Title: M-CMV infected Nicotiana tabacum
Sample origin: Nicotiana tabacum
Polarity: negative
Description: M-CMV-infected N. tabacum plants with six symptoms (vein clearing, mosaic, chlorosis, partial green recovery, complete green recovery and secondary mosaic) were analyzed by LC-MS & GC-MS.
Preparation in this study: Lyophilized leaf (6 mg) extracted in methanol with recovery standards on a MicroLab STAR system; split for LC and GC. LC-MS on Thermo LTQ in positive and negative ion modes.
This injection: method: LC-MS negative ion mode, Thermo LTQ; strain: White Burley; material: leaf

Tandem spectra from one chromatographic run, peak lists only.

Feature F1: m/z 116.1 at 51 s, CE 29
# Mass  Int. [%]
70.9  1
73.0  1
83.1  1
86.0  1
87.0  1
96.9  1
97.9  1
115.8  100

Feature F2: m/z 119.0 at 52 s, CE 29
# Mass  Int. [%]
73.7  52
74.7  54
86.9  3
88.8  6
89.9  5
100.7  70
118.8  100

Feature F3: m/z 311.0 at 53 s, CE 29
# Mass  Int. [%]
100.8  53
130.9  5
143.0  14
148.9  71
160.9  100
190.9  35
220.7  16
238.7  7
250.1  5
251.1  17
262.9  4
274.8  3
280.9  8
292.3  7
293.1  43

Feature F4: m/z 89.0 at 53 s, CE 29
# Mass  Int. [%]
74.9  1
88.7  100

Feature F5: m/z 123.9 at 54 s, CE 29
# Mass  Int. [%]
61.8  100
79.7  76
91.8  4
103.8  6
104.9  11
105.9  3
123.8  21

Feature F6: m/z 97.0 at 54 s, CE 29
# Mass  Int. [%]
52.7  3
78.9  1
96.8  100

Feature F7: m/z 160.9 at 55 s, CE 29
# Mass  Int. [%]
100.8  7
112.9  4
116.7  100
131.0  6
132.8  5

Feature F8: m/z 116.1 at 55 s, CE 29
# Mass  Int. [%]
115.0  28
115.9  100

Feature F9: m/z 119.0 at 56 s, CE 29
# Mass  Int. [%]
58.8  3
73.7  15
74.8  39
76.8  4
88.8  3
90.9  5
100.8  46
118.8  100

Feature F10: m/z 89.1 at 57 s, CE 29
# Mass  Int. [%]
87.9  33
88.8  100

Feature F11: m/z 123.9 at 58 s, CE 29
# Mass  Int. [%]
61.7  100
79.2  34
79.9  59
91.7  5
92.7  4
103.8  6
104.9  16
105.8  3
123.8  21

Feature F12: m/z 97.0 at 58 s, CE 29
# Mass  Int. [%]
52.8  2
96.7  100

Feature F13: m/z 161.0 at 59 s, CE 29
# Mass  Int. [%]
72.9  5
88.8  4
100.8  12
112.9  5
116.7  100
131.0  12
133.0  9
142.7  4
160.9  4

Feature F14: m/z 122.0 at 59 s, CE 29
# Mass  Int. [%]
77.8  4
92.9  2
100.8  1
121.9  100

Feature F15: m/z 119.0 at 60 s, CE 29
# Mass  Int. [%]
58.8  12
73.8  32
74.8  63
88.7  4
89.7  5
91.8  3
99.9  5
100.9  57
118.8  100

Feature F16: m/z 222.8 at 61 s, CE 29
# Mass  Int. [%]
100.8  11
112.7  4
143.0  4
158.9  4
160.9  98
163.0  70
178.7  58
181.0  100
204.2  3
205.1  4
222.9  3

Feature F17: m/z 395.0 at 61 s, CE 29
# Mass  Int. [%]
152.9  72
153.9  4
241.0  90
242.0  5
351.1  100
352.1  13
377.1  6

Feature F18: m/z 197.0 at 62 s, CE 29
# Mass  Int. [%]
79.6  17
95.8  3
96.6  9
107.7  3
151.9  100
152.9  33

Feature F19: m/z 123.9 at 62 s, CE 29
# Mass  Int. [%]
59.8  3
61.7  100
79.7  87
91.8  3
103.7  10
104.8  16
123.8  36

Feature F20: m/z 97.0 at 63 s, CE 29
# Mass  Int. [%]
52.7  3
96.7  100

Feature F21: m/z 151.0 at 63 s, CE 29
# Mass  Int. [%]
99.9  3
133.0  1
150.9  100

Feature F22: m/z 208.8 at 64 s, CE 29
# Mass  Int. [%]
190.9  100
208.8  88

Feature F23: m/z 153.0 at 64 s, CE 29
# Mass  Int. [%]
50.7  24
51.8  46
99.8  11
100.9  9
108.7  2
132.9  2
133.9  2
152.9  100

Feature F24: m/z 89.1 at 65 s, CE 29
# Mass  Int. [%]
87.8  28
88.7  100

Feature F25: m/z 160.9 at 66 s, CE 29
# Mass  Int. [%]
72.8  6
96.8  4
100.8  13
112.9  5
116.8  100
130.9  13
132.9  9
142.9  4
160.9  3

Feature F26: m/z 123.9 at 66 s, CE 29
# Mass  Int. [%]
61.8  100
78.9  6
79.7  63
103.9  7
104.8  18
105.8  4
123.8  25

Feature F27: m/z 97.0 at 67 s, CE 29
# Mass  Int. [%]
52.6  3
96.7  100

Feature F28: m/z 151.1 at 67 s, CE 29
# Mass  Int. [%]
50.3  1
58.6  1
87.9  1
88.8  3
94.9  1
98.6  2
99.8  15
100.7  1
106.8  3
107.8  1
118.8  2
120.9  1
121.8  2
123.9  1
130.8  3
132.6  11
134.0  1
135.8  2
150.9  100

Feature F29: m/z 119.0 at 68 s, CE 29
# Mass  Int. [%]
58.8  3
73.8  32
74.7  30
85.8  3
87.0  4
89.8  6
90.8  2
100.8  58
118.9  100

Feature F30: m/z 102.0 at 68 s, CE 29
# Mass  Int. [%]
72.8  2
82.9  1
83.9  1
87.9  1
101.8  100
